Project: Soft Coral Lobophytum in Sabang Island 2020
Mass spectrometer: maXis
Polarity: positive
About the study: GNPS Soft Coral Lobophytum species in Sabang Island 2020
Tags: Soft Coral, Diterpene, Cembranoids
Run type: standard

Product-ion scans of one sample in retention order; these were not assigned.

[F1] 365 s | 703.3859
{"mz_values": [339.1839,353.1620,355.1801,356.1867,369.1593,369.1953,371.1761,373.1889,385.1562,387.1703,388.1775,389.1841,701.3985,703.3915],
 "intensity_values": [75.7,48.6,88.3,26.8,49.6,43.2,80.7,32.0,33.0,65.8,28.0,40.4,79.5,100.0]}

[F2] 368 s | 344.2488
{"mz_values": [93.0375,107.0536,109.0348,119.0569,121.0739,133.0742,145.0753,149.0715,161.0732,177.1420,211.1293,267.1967,285.2094,344.2497],
 "intensity_values": [55.7,52.9,61.1,83.8,50.8,59.4,60.8,100.0,75.4,67.3,46.3,46.9,96.2,52.6]}

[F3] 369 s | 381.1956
{"mz_values": [81.0341,97.0334,121.0723,135.0561,161.0712,163.0531,195.0991,323.1871,324.1910,339.1848,340.1875,357.1929,379.2147,381.1926],
 "intensity_values": [7.9,9.3,12.8,21.0,10.4,20.9,8.3,100.0,18.2,42.3,15.5,14.2,26.6,49.9]}

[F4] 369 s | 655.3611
{"mz_values": [257.1005,312.1597,313.1624,330.1705,338.1780,339.1483,339.1842,340.1556,341.1599,341.2006,342.1648,353.1972,355.2166,358.1631],
 "intensity_values": [6.6,24.9,6.4,5.4,16.6,18.2,23.5,100.0,34.2,9.5,8.1,11.0,4.9,9.8]}

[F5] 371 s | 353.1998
{"mz_values": [123.0142,123.0577,133.0746,147.0924,169.0800,171.0939,175.0889,187.0897,193.0618,231.0766,251.0432,321.1746,351.1664,353.1992],
 "intensity_values": [4.6,3.8,5.0,6.3,9.4,5.1,4.5,4.4,4.2,4.4,3.8,5.6,4.6,100.0]}

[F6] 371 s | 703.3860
{"mz_values": [323.1880,339.1837,353.1626,355.1786,369.1914,371.1740,372.1768,385.1544,385.1914,387.1697,389.1860,644.0083,701.4002,703.3867],
 "intensity_values": [37.2,35.5,32.4,93.4,28.5,78.3,27.8,36.2,28.6,70.8,41.1,26.1,100.0,90.2]}

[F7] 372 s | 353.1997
{"mz_values": [123.0511,143.0599,157.0766,165.0275,179.0394,194.0905,215.1236,230.1258,237.1339,255.0557,294.1231,321.1687,322.1744,353.1997],
 "intensity_values": [2.1,1.6,2.3,1.7,1.5,1.7,2.1,4.0,1.5,1.6,1.9,3.7,2.1,100.0]}

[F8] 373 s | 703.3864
{"mz_values": [323.1869,353.1650,353.1987,354.2063,355.1810,369.1591,369.1928,370.1677,371.1736,385.1898,387.1719,389.1861,701.4073,703.3937],
 "intensity_values": [50.7,54.2,45.1,40.9,75.6,58.5,36.1,33.0,74.5,39.7,60.4,37.8,79.4,100.0]}

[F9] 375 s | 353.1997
{"mz_values": [105.0396,123.0538,159.0930,161.1114,175.0928,177.1083,230.1211,235.0789,239.0482,244.1360,310.3383,314.2000,321.1743,353.2001],
 "intensity_values": [6.5,10.7,8.0,6.4,6.3,5.6,9.6,6.3,5.8,6.3,5.4,6.4,9.6,100.0]}

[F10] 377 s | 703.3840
{"mz_values": [329.2009,339.1822,353.1647,355.1778,369.1574,370.1650,371.1754,373.1892,385.1535,385.1928,387.1731,389.1884,701.4056,703.3896],
 "intensity_values": [34.5,48.9,44.8,96.5,83.3,31.5,100.0,33.3,53.2,62.8,79.0,51.2,80.8,98.9]}

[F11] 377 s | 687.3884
{"mz_values": [327.1468,328.1494,339.1810,353.1622,355.1786,357.1943,369.1607,369.1959,370.1665,371.1726,372.1806,373.1897,685.3748,687.3897],
 "intensity_values": [100.0,16.7,18.2,14.8,49.8,15.6,60.9,47.3,87.0,62.0,26.2,25.7,37.3,58.8]}

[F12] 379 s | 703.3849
{"mz_values": [323.1873,329.1986,353.1613,355.1793,369.1577,369.1904,371.1736,373.1898,385.1563,385.1899,387.1708,389.1876,701.3962,703.3873],
 "intensity_values": [48.0,42.4,41.6,95.7,73.6,34.4,98.8,34.3,40.1,67.2,72.3,53.5,100.0,89.8]}

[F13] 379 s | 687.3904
{"mz_values": [327.1481,329.1634,339.1860,341.1268,353.1636,355.1782,369.1594,369.1949,370.1671,371.1757,372.1809,373.1906,685.3723,687.3887],
 "intensity_values": [25.3,25.6,35.8,18.6,29.6,49.8,57.7,70.2,54.9,60.4,31.0,33.1,46.2,100.0]}

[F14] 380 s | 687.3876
{"mz_values": [327.1475,339.1841,340.1891,353.1618,355.1469,355.1782,357.1945,369.1593,369.1947,370.1644,371.1751,373.1906,685.3723,687.3851],
 "intensity_values": [31.5,57.3,25.5,45.1,34.1,100.0,30.3,81.1,76.3,66.5,88.7,28.9,49.3,99.0]}

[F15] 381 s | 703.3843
{"mz_values": [329.1990,339.1827,353.1650,355.1790,369.1583,369.1957,371.1747,385.1559,385.1912,386.1971,387.1706,389.1862,644.0117,701.4001],
 "intensity_values": [55.7,33.5,71.7,90.9,42.6,45.8,93.5,47.7,78.9,33.3,63.7,54.8,31.6,100.0]}

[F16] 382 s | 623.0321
{"mz_values": [289.9323,323.1878,331.9445,351.9525,393.9646,413.9709,415.9655,455.9829,475.9894,477.9861,540.0045,541.0052,558.0151,623.0320],
 "intensity_values": [5.4,12.2,9.2,7.0,16.5,11.8,9.6,14.6,14.9,29.6,75.4,8.8,26.3,100.0]}

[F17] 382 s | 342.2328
{"mz_values": [107.0548,109.0353,119.0570,121.0727,131.0591,133.0738,145.0767,149.0709,159.0570,159.0946,161.0754,173.1119,175.0904,342.2370],
 "intensity_values": [43.7,33.6,36.0,42.8,35.6,34.0,41.2,100.0,39.6,37.7,38.5,34.7,36.7,37.6]}

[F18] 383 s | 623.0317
{"mz_values": [323.1878,331.9442,351.9502,393.9634,413.9713,415.9670,455.9819,457.9796,475.9904,477.9849,540.0046,541.0045,558.0148,623.0316],
 "intensity_values": [13.0,7.9,6.4,16.3,10.5,9.4,15.4,5.6,17.4,28.8,78.2,9.1,26.5,100.0]}

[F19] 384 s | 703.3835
{"mz_values": [323.1901,339.1852,353.1627,355.1790,356.1847,357.1949,369.1598,370.1638,371.1745,385.1549,385.1886,387.1699,389.1850,701.4042],
 "intensity_values": [27.4,58.3,43.0,51.0,32.1,30.8,100.0,42.4,83.3,50.8,29.2,56.1,48.5,87.9]}

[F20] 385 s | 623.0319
{"mz_values": [289.9306,323.1876,331.9433,351.9514,393.9628,413.9709,415.9679,455.9837,475.9901,477.9847,540.0038,541.0078,558.0151,623.0314],
 "intensity_values": [4.9,16.1,8.3,7.0,17.4,10.9,11.2,17.2,18.0,29.4,83.5,9.3,25.0,100.0]}

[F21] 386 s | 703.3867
{"mz_values": [302.1371,339.1835,340.1895,353.1642,355.1786,356.1832,369.1589,369.1955,371.1744,373.1864,385.1573,387.1697,389.1848,701.4034],
 "intensity_values": [32.9,77.2,56.7,41.7,73.1,24.2,36.4,33.3,100.0,29.4,31.8,40.7,29.9,78.8]}

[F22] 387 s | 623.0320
{"mz_values": [289.9297,323.1884,331.9435,351.9499,393.9637,413.9708,415.9674,455.9831,475.9893,477.9853,540.0040,541.0081,558.0151,623.0321],
 "intensity_values": [4.4,17.4,7.5,5.3,14.2,9.9,9.6,11.4,14.9,27.1,71.1,8.0,22.7,100.0]}

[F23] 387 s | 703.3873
{"mz_values": [302.1373,323.1873,339.1844,353.1643,354.1665,355.1771,369.1604,371.1727,372.1801,373.1905,385.1537,387.1718,389.1860,701.4071],
 "intensity_values": [60.4,28.7,55.7,100.0,42.8,88.0,68.8,85.4,36.7,34.2,28.0,37.5,53.1,93.1]}

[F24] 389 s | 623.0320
{"mz_values": [289.9309,323.1876,331.9435,351.9527,393.9651,413.9713,415.9678,455.9829,475.9903,477.9856,540.0038,541.0077,558.0143,623.0320],
 "intensity_values": [5.2,23.9,9.0,5.7,16.9,10.2,9.3,14.0,13.8,29.3,74.0,8.9,22.7,100.0]}

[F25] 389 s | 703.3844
{"mz_values": [257.0640,323.1892,339.1827,353.1635,355.1786,369.1595,369.1929,371.1742,385.1558,387.1712,387.2015,389.1877,701.4284,703.3943],
 "intensity_values": [33.3,29.6,46.2,54.9,74.9,59.9,26.9,88.7,33.2,38.5,26.6,60.5,100.0,89.1]}

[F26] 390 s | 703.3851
{"mz_values": [257.0616,323.1877,339.1828,353.1628,354.1704,355.1805,357.1949,369.1576,371.1741,385.1855,387.1735,389.1852,644.0107,701.4079],
 "intensity_values": [35.2,23.4,30.6,34.4,23.7,66.4,34.4,63.7,75.9,26.2,38.1,40.5,22.4,100.0]}

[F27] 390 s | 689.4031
{"mz_values": [339.1855,340.1869,353.1989,355.1789,357.1931,369.1596,369.1911,370.1661,371.1745,372.1785,373.1890,686.3787,687.3932,689.4055],
 "intensity_values": [71.7,39.5,27.0,92.0,43.7,77.0,33.2,100.0,86.4,44.8,37.3,31.0,98.5,94.5]}

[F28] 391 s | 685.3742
{"mz_values": [339.1828,340.1854,353.1660,353.1995,354.2054,355.1788,369.1596,370.1619,371.1760,372.1818,373.1914,383.2101,385.1582,683.3813],
 "intensity_values": [35.0,8.0,11.9,53.9,11.9,27.0,100.0,25.2,22.9,9.3,7.6,18.3,7.4,8.3]}

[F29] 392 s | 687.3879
{"mz_values": [339.1830,353.1996,354.2043,355.1783,357.1947,369.1613,369.1965,370.1667,371.1744,373.1889,383.2122,685.3733,685.3978,687.3920],
 "intensity_values": [67.6,84.1,55.2,91.3,43.9,55.5,79.0,83.1,68.2,37.9,46.4,53.6,54.7,100.0]}

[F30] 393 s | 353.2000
{"mz_values": [93.0366,95.0170,105.0410,107.0551,125.0663,133.0730,147.0911,161.0755,201.0208,230.1218,285.9248,324.1838,351.1712,353.1996],
 "intensity_values": [5.1,3.9,4.4,4.8,3.7,3.6,3.7,4.4,4.0,4.8,4.0,5.1,6.5,100.0]}

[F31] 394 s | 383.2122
{"mz_values": [323.1875,324.1924,325.2036,357.1658,383.2109],
 "intensity_values": [100.0,18.3,6.4,4.2,33.9]}

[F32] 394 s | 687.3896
{"mz_values": [327.1487,339.1829,353.1627,355.1782,357.1953,369.1586,369.1923,370.1662,371.1736,372.1790,373.1891,383.2112,685.4042,687.3912],
 "intensity_values": [14.7,36.4,17.0,57.1,100.0,31.9,27.5,31.9,63.4,17.4,27.9,37.3,30.4,66.7]}

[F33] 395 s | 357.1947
{"mz_values": [97.0327,107.0567,119.0573,121.0709,150.9815,159.0107,169.0573,171.0620,175.0874,317.1080,355.1761,355.2144,355.2749,357.1947],
 "intensity_values": [5.0,5.7,3.6,4.1,3.7,3.6,4.4,3.7,4.5,3.5,13.0,10.3,6.7,100.0]}

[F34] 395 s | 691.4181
{"mz_values": [313.1684,339.1854,340.1888,355.1786,356.1820,357.1960,358.1980,371.1737,372.1788,373.1895,374.1922,688.4059,689.4062,691.4099],
 "intensity_values": [9.4,13.2,8.4,18.0,8.5,100.0,21.3,14.6,12.8,30.1,7.5,12.0,40.9,12.5]}

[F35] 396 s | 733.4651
{"mz_values": [355.1798,371.1764,385.1935,387.1704,401.1833,417.1830,419.1992,420.2024,687.3886,688.3908,701.4342,702.4443,731.4083,733.4666],
 "intensity_values": [2.1,1.4,1.5,2.1,1.6,3.5,5.3,1.3,4.0,1.7,3.7,2.5,3.2,100.0]}

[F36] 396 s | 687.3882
{"mz_values": [339.1841,353.1624,355.1807,356.1828,357.1969,369.1591,369.1960,370.1675,371.1735,372.1792,373.1898,385.1587,685.4070,687.3929],
 "intensity_values": [80.3,27.3,72.9,16.8,37.1,40.8,48.3,17.2,87.3,32.7,32.3,26.5,81.5,100.0]}

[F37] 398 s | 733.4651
{"mz_values": [339.1817,355.1798,357.1961,371.1392,371.1748,385.1906,401.1861,417.1797,419.1974,687.3886,688.3934,701.4070,731.4196,733.4653],
 "intensity_values": [6.6,8.2,5.8,5.2,5.6,5.8,6.5,18.6,9.9,15.1,8.0,5.9,13.8,100.0]}

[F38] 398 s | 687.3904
{"mz_values": [339.1819,340.1887,353.1654,355.1806,356.1833,369.1585,369.1944,370.1671,371.1738,372.1785,373.1913,385.1622,685.4041,687.3886],
 "intensity_values": [83.6,32.2,46.0,98.7,32.7,61.4,54.2,87.1,100.0,30.1,40.5,47.5,92.0,89.8]}

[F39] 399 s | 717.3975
{"mz_values": [323.1892,329.2001,339.1814,353.1592,355.1782,369.1588,369.1926,371.1752,371.2110,387.1680,401.1865,402.1903,403.2013,715.4101],
 "intensity_values": [33.5,28.6,45.4,25.3,74.6,44.9,76.7,43.1,45.1,33.5,100.0,36.2,34.0,70.1]}

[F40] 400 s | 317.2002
{"mz_values": [93.0383,105.0393,107.0548,119.0567,121.0725,131.0582,133.0741,135.0901,143.0615,145.0760,149.0713,159.0929,161.0736,177.0704],
 "intensity_values": [48.8,93.3,89.3,100.0,59.9,60.0,90.7,46.8,47.0,76.1,93.9,47.4,81.8,43.8]}

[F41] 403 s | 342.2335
{"mz_values": [105.0400,107.0554,109.0351,131.0581,145.0763,149.0718,159.0570,159.0925,161.0730,175.0903,215.1243,283.1926,300.2195,342.2333],
 "intensity_values": [31.4,30.6,30.3,30.2,35.0,100.0,47.5,31.9,56.3,39.6,30.3,43.5,48.4,48.1]}

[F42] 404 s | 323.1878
{"mz_values": [105.0391,109.0338,131.0591,133.0752,145.0756,147.0553,149.0722,159.0897,161.0741,163.0889,179.0702,180.0764,188.0763,323.1866],
 "intensity_values": [7.5,14.1,9.7,10.2,9.4,11.6,14.9,9.5,9.6,9.9,8.1,14.6,11.9,100.0]}

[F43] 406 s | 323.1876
{"mz_values": [81.0354,95.0550,105.0376,107.0562,119.0587,121.0729,133.0751,140.9933,159.0925,161.0719,180.0778,188.0740,265.0919,323.1873],
 "intensity_values": [18.2,10.1,11.0,13.5,12.9,10.0,12.0,14.9,13.9,11.5,26.0,16.5,11.2,100.0]}

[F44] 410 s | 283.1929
{"mz_values": [105.0391,107.0553,119.0572,145.0769,147.0912,157.0770,159.0932,161.0734,169.0782,171.0946,185.1120,199.1305,225.1453,283.1933],
 "intensity_values": [55.2,43.2,62.6,72.4,41.9,55.6,71.5,85.6,63.9,42.0,48.3,44.6,45.4,100.0]}

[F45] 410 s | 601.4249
{"mz_values": [107.0551,121.0735,149.0714,159.0569,161.0729,163.0888,173.1108,175.0907,191.0863,255.1963,283.1933,301.2043,302.2080,601.4246],
 "intensity_values": [19.2,35.1,69.6,36.7,29.8,23.2,19.2,56.9,20.9,30.7,69.5,100.0,22.2,54.9]}

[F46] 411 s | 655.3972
{"mz_values": [202.0779,257.1001,323.1872,337.1651,338.1748,339.1827,340.1902,341.1966,355.1737,356.1857,357.1598,357.1888,653.3790,655.3960],
 "intensity_values": [13.5,10.6,12.3,7.8,39.0,100.0,92.3,37.0,12.0,9.1,9.1,10.4,32.7,98.5]}

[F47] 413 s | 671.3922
{"mz_values": [173.0360,257.1002,271.1163,339.1487,339.1835,340.1910,353.1631,354.1707,355.1791,356.1833,357.1913,371.1754,669.3777,671.3935],
 "intensity_values": [18.6,25.3,9.8,10.8,57.0,13.2,15.8,14.6,100.0,43.4,32.0,18.3,49.7,98.0]}

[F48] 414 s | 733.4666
{"mz_values": [339.1796,353.1647,355.1782,371.1741,373.1847,387.1730,387.2070,401.1745,403.1999,417.1772,687.3956,701.4423,731.4131,733.4659],
 "intensity_values": [3.1,2.6,3.2,4.8,2.6,2.3,2.4,2.2,2.8,2.1,3.6,4.3,8.3,100.0]}

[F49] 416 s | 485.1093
{"mz_values": [123.0518,128.9261,140.0431,156.9946,223.0642,251.1125,299.1862,341.1396,483.2967,485.1099],
 "intensity_values": [1.8,1.8,1.7,1.9,1.9,1.9,2.2,1.8,2.0,100.0]}

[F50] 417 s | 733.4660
{"mz_values": [353.1625,355.1754,369.1961,371.1778,383.1782,385.1947,387.1696,401.1867,417.1848,687.3845,688.3928,701.4341,731.4102,733.4662],
 "intensity_values": [2.5,3.3,2.6,4.8,2.8,3.1,2.7,2.3,3.2,5.6,3.8,4.4,9.6,100.0]}

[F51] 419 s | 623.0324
{"mz_values": [289.9321,331.9442,351.9529,393.9624,413.9706,415.9656,455.9840,457.9811,475.9900,477.9857,540.0043,541.0074,558.0148,623.0322],
 "intensity_values": [4.2,7.3,5.6,13.5,7.5,10.8,13.3,4.8,15.7,24.9,75.6,7.1,24.8,100.0]}

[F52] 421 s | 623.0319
{"mz_values": [331.9448,351.9503,353.9469,393.9635,413.9696,415.9671,455.9826,457.9828,475.9906,477.9865,540.0042,541.0048,558.0154,623.0327],
 "intensity_values": [8.2,5.4,4.9,16.9,11.1,10.4,13.6,4.8,16.7,28.5,84.8,8.3,25.8,100.0]}

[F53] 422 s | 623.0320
{"mz_values": [289.9298,331.9422,351.9508,393.9636,413.9710,415.9657,455.9829,457.9785,475.9900,477.9862,540.0040,541.0070,558.0155,623.0316],
 "intensity_values": [4.8,11.3,8.0,18.7,11.1,10.2,15.6,5.6,17.3,32.0,78.4,9.5,28.2,100.0]}

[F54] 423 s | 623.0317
{"mz_values": [289.9326,331.9449,351.9503,393.9643,413.9715,415.9671,455.9834,457.9824,475.9891,477.9859,540.0037,541.0050,558.0151,623.0322],
 "intensity_values": [5.2,8.5,7.9,17.9,11.4,10.3,14.4,5.2,18.0,27.9,78.8,9.2,25.1,100.0]}

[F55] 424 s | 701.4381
{"mz_values": [323.1862,339.1841,353.1626,355.1805,355.2110,369.1601,371.1730,385.1889,387.1722,644.0091,669.4141,670.4153,699.3868,701.4413],
 "intensity_values": [2.8,2.2,2.1,4.4,2.7,2.8,5.3,3.7,2.3,2.2,4.5,2.1,4.4,100.0]}

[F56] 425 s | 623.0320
{"mz_values": [269.9224,289.9308,331.9442,351.9528,393.9641,413.9695,415.9664,455.9827,475.9897,477.9860,540.0046,541.0045,558.0148,623.0317],
 "intensity_values": [4.9,5.3,9.6,6.8,17.9,10.4,11.2,17.2,18.6,28.9,77.8,9.7,27.1,100.0]}

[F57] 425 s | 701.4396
{"mz_values": [339.1485,339.1794,355.1779,355.2154,356.2166,357.1964,369.1611,371.1768,385.1944,386.2336,387.1706,387.2063,699.4045,701.4394],
 "intensity_values": [10.8,5.4,12.3,29.9,5.6,4.2,9.4,10.9,6.5,5.8,4.3,5.6,9.8,100.0]}

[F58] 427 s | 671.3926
{"mz_values": [257.0982,271.1172,313.1656,339.1833,340.1869,341.1983,353.1632,353.2560,354.1688,355.1797,356.1837,357.1933,669.3769,671.3936],
 "intensity_values": [5.1,5.0,4.8,29.7,5.8,7.9,6.3,6.6,5.2,100.0,21.3,10.6,9.3,26.4]}

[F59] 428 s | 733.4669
{"mz_values": [184.0520,339.1859,353.1649,355.1808,371.1703,385.1906,403.2040,565.3089,701.3948,701.4402,702.4424,720.4210,731.4188,733.4667],
 "intensity_values": [1.2,1.3,1.2,1.1,1.1,2.1,1.4,1.1,1.6,3.3,1.7,3.1,2.2,100.0]}

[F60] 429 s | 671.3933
{"mz_values": [311.1549,325.1330,339.1826,340.1895,341.1999,353.1649,353.2561,354.1706,355.1791,356.1837,357.1930,371.1711,669.3771,671.3938],
 "intensity_values": [6.0,8.1,47.3,12.8,7.8,12.1,8.3,13.5,100.0,23.6,22.6,6.5,25.9,48.0]}

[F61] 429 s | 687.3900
{"mz_values": [287.1149,313.1306,323.1881,339.1842,340.1868,355.1794,356.1853,357.1928,369.1578,369.1901,370.1626,371.1764,373.1877,685.4095],
 "intensity_values": [17.0,14.7,13.5,30.4,12.5,39.2,15.1,24.8,18.1,13.4,15.3,46.5,11.9,100.0]}

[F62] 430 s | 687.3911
{"mz_values": [287.1135,338.1763,339.1833,353.1635,355.1792,356.1839,357.1940,369.1592,369.1960,370.1638,371.1756,372.1834,373.1884,685.4064],
 "intensity_values": [27.9,14.5,31.8,10.8,39.6,12.2,20.7,22.8,9.5,15.0,41.2,15.7,14.3,100.0]}

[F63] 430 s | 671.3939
{"mz_values": [311.1487,313.1642,325.1303,327.1845,338.1729,339.1828,340.1869,353.1639,354.1688,355.1790,356.1844,357.1951,669.3784,671.3918],
 "intensity_values": [10.5,10.0,15.2,11.3,14.4,87.1,18.7,35.9,18.2,100.0,46.2,32.4,39.9,69.7]}

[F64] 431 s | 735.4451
{"mz_values": [339.1796,369.1635,371.1733,373.1885,385.1942,387.2045,401.1848,403.1983,417.2241,437.1879,703.4164,732.4250,733.4625,735.4503],
 "intensity_values": [5.8,6.0,6.5,8.8,6.9,8.1,10.6,10.0,6.5,7.1,6.1,10.0,100.0,59.8]}

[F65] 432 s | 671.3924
{"mz_values": [313.1653,325.1322,327.1806,339.1470,339.1834,340.1890,341.1990,353.1621,354.1693,355.1779,356.1834,357.1930,669.3823,671.3911],
 "intensity_values": [15.6,30.8,16.4,18.1,100.0,18.3,12.5,41.4,61.9,98.0,51.7,36.8,42.8,69.7]}

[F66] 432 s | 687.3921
{"mz_values": [287.1129,288.1183,323.1866,329.1977,339.1858,353.1653,355.1788,356.1863,357.1935,370.1626,371.1730,372.1814,373.1910,685.4075],
 "intensity_values": [60.2,17.2,17.4,40.7,58.5,21.3,74.5,13.1,23.2,13.6,31.6,22.5,23.6,100.0]}

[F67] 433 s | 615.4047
{"mz_values": [149.0728,159.0934,161.0740,177.0695,189.0729,205.1041,206.1069,217.1048,233.1002,251.1652,269.1763,279.1606,297.1731,315.1844],
 "intensity_values": [11.2,12.2,10.7,100.0,12.6,78.4,13.2,13.5,22.1,13.4,11.4,10.9,15.6,62.2]}

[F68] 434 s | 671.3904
{"mz_values": [201.0689,327.1447,338.1740,339.1840,340.1882,341.1981,353.1627,354.1683,355.1775,356.1694,357.1902,358.1681,669.3773,671.3920],
 "intensity_values": [12.3,18.3,9.7,98.8,16.8,9.5,26.0,20.6,83.3,64.6,36.5,14.1,53.0,100.0]}

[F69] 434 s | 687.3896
{"mz_values": [329.1991,338.1763,339.1502,339.1835,341.2019,353.1620,355.1790,356.1816,357.1947,369.1595,369.1905,371.1761,373.1906,685.4078],
 "intensity_values": [18.7,9.3,9.3,33.5,9.9,14.2,38.6,11.9,13.9,14.5,9.3,18.7,10.7,100.0]}

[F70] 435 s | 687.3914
{"mz_values": [287.1134,329.1988,337.1691,338.1758,339.1828,353.1645,355.1789,356.1868,357.1937,369.1576,369.1958,371.1730,373.1895,685.4083],
 "intensity_values": [7.2,8.4,10.2,8.5,15.2,6.1,19.6,9.4,5.9,7.4,9.7,9.9,8.6,100.0]}

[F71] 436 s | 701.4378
{"mz_values": [323.1888,337.1656,339.1858,355.1811,355.2135,356.1881,369.1604,385.1913,387.1986,644.0067,685.4033,699.3929,699.4196,701.4333],
 "intensity_values": [16.1,16.9,20.8,38.4,26.6,22.9,29.8,17.7,17.0,15.7,17.9,31.6,34.7,100.0]}

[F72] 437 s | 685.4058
{"mz_values": [323.1894,337.1693,338.1743,339.1478,339.1833,353.1669,355.1785,356.1882,357.1956,369.1644,369.1971,371.1755,683.3965,685.4080],
 "intensity_values": [5.6,30.2,17.6,7.5,24.2,11.0,28.4,5.2,8.6,6.1,15.6,17.1,14.4,100.0]}

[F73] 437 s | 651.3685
{"mz_values": [137.0695,161.0710,171.0956,202.0782,215.1214,315.1837,337.1680,338.1739,339.1835,340.1911,341.1952,353.2567,355.1805,651.3665],
 "intensity_values": [8.3,8.3,11.9,20.1,8.4,9.5,36.0,42.7,68.1,86.2,10.0,10.7,26.7,100.0]}

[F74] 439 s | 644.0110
{"mz_values": [121.0737,149.0721,213.1129,264.2528,280.2529,324.1945,339.1826,341.1982,343.1780,502.4973,520.5042,597.3992,641.3825,642.3872],
 "intensity_values": [6.9,8.6,6.4,8.5,9.9,6.3,19.7,10.3,21.5,17.1,9.2,13.7,100.0,66.4]}

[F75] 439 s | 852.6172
{"mz_values": [85.0686,99.0858,113.1043,155.1551,184.0520,185.0556,428.3088,665.5860,666.5958,667.6036,668.6096,669.6111,670.6111,850.6559],
 "intensity_values": [5.3,5.6,5.1,5.7,57.6,4.9,6.0,14.4,9.1,100.0,54.4,16.6,4.7,4.3]}

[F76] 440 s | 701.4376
{"mz_values": [339.1831,355.1800,369.1596,369.1917,371.1719,373.1933,384.1795,385.1885,387.2073,644.0076,669.4130,670.4269,699.3920,701.4407],
 "intensity_values": [2.1,4.2,1.9,1.8,1.7,1.6,2.3,3.1,2.4,2.6,4.3,1.7,1.9,100.0]}

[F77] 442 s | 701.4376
{"mz_values": [339.1852,353.1628,355.1791,357.1931,369.1572,371.1734,383.1758,384.1844,385.1905,387.1980,641.4174,669.4146,699.4246,701.4396],
 "intensity_values": [5.1,9.1,8.5,3.8,6.0,4.2,4.3,8.2,8.8,4.2,4.9,5.0,7.0,100.0]}

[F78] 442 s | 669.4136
{"mz_values": [186.0825,216.0936,322.1795,323.1874,324.1922,338.1752,339.1848,353.1646,353.1994,354.1706,354.2058,355.1806,356.1835,357.1939],
 "intensity_values": [9.5,11.7,10.9,100.0,25.6,19.8,42.3,25.4,59.8,15.9,44.4,38.4,16.4,10.2]}

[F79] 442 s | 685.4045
{"mz_values": [323.1871,325.1639,329.1979,339.1449,339.1823,353.1631,354.1682,355.1790,357.1939,369.1597,369.1943,371.1742,683.3868,685.4077],
 "intensity_values": [10.2,9.0,20.8,7.9,20.1,13.4,13.4,34.5,8.8,15.1,10.8,14.6,14.4,100.0]}

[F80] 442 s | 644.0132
{"mz_values": [161.0722,263.1660,264.2552,281.1764,283.1569,299.1895,325.2011,339.1850,340.1824,341.1986,520.5034,597.3891,641.3823,642.4016],
 "intensity_values": [26.2,24.7,32.7,34.7,19.6,33.1,43.2,40.1,28.6,30.9,49.3,24.2,100.0,59.2]}

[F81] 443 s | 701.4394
{"mz_values": [289.0980,323.1916,339.1837,353.1594,355.1815,369.1988,371.1750,385.1907,386.1937,387.2056,644.0092,669.4127,699.3939,701.4399],
 "intensity_values": [0.9,1.3,2.6,2.3,2.9,1.0,1.5,2.3,1.3,1.3,1.5,2.9,2.9,100.0]}

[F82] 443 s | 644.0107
{"mz_values": [161.0717,197.1110,241.1433,259.1542,264.2599,281.1767,299.1885,339.1819,341.1985,520.5041,597.3921,641.3798,641.4150,642.3936],
 "intensity_values": [31.8,34.3,48.6,69.5,35.9,58.4,79.4,50.3,36.6,47.9,100.0,74.0,59.7,63.3]}

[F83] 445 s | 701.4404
{"mz_values": [323.1866,338.1765,339.1833,353.1637,355.1769,356.1869,357.1930,371.1732,385.1860,387.2046,669.4084,670.4082,699.3912,701.4404],
 "intensity_values": [3.5,1.4,1.9,2.0,3.5,1.9,1.2,1.7,1.6,1.7,2.7,1.3,2.0,100.0]}

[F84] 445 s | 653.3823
{"mz_values": [241.1018,283.1560,323.1870,337.1682,338.1754,339.1822,340.1856,341.1941,355.1807,356.1825,651.3623,653.3814],
 "intensity_values": [4.4,4.2,6.4,52.5,77.6,100.0,24.3,4.6,46.6,12.8,10.7,54.2]}

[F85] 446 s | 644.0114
{"mz_values": [175.0897,297.1703,299.1935,323.1882,329.1976,339.1817,341.1635,341.2021,502.4938,597.3893,615.4076,641.3841,642.3921,644.0113],
 "intensity_values": [37.9,29.5,44.1,43.0,29.7,74.3,32.6,66.1,56.9,56.7,33.4,100.0,68.5,35.8]}

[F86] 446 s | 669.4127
{"mz_values": [313.1681,322.1784,323.1882,324.1931,325.1957,339.1830,353.1619,353.2062,354.1705,354.2079,355.1790,356.1871,357.1936],
 "intensity_values": [9.9,7.4,100.0,23.2,4.6,22.3,9.2,4.7,6.4,18.3,17.2,16.0,10.0]}

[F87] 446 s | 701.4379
{"mz_values": [323.1872,324.1895,339.1839,340.1860,353.1648,354.2032,355.1782,355.2167,356.2203,385.1886,386.2315,644.0129,699.4237,701.4391],
 "intensity_values": [27.8,10.4,13.1,5.0,11.0,9.6,12.4,43.6,12.1,6.2,15.2,6.4,6.2,100.0]}

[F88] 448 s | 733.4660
{"mz_values": [184.0518,339.1856,343.1776,355.1788,355.2148,356.1819,371.1758,387.1715,415.2006,419.2456,701.4400,702.4410,731.4526,733.4645],
 "intensity_values": [7.0,8.3,6.6,7.1,10.4,7.5,6.4,10.0,11.2,8.1,15.9,7.9,23.2,100.0]}

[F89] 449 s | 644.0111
{"mz_values": [264.2552,297.1779,299.1891,315.1812,339.1817,340.1862,341.1639,341.2006,343.2223,500.4838,502.4985,520.5071,641.3839,642.3881],
 "intensity_values": [10.2,9.3,11.8,13.5,14.6,11.0,8.0,10.4,8.7,12.5,17.4,11.4,100.0,41.6]}

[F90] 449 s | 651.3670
{"mz_values": [337.1678,338.1734,339.1820,355.1818,651.3666],
 "intensity_values": [100.0,33.6,9.3,6.3,14.3]}

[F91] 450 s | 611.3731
{"mz_values": [109.0718,119.0569,133.0754,161.0383,171.0961,173.0723,175.0919,177.0688,205.1025,209.1138,269.1763,297.1726,298.1757,609.3401],
 "intensity_values": [8.5,11.3,9.5,7.7,7.9,10.2,7.7,10.5,7.8,9.9,10.3,100.0,22.0,22.8]}
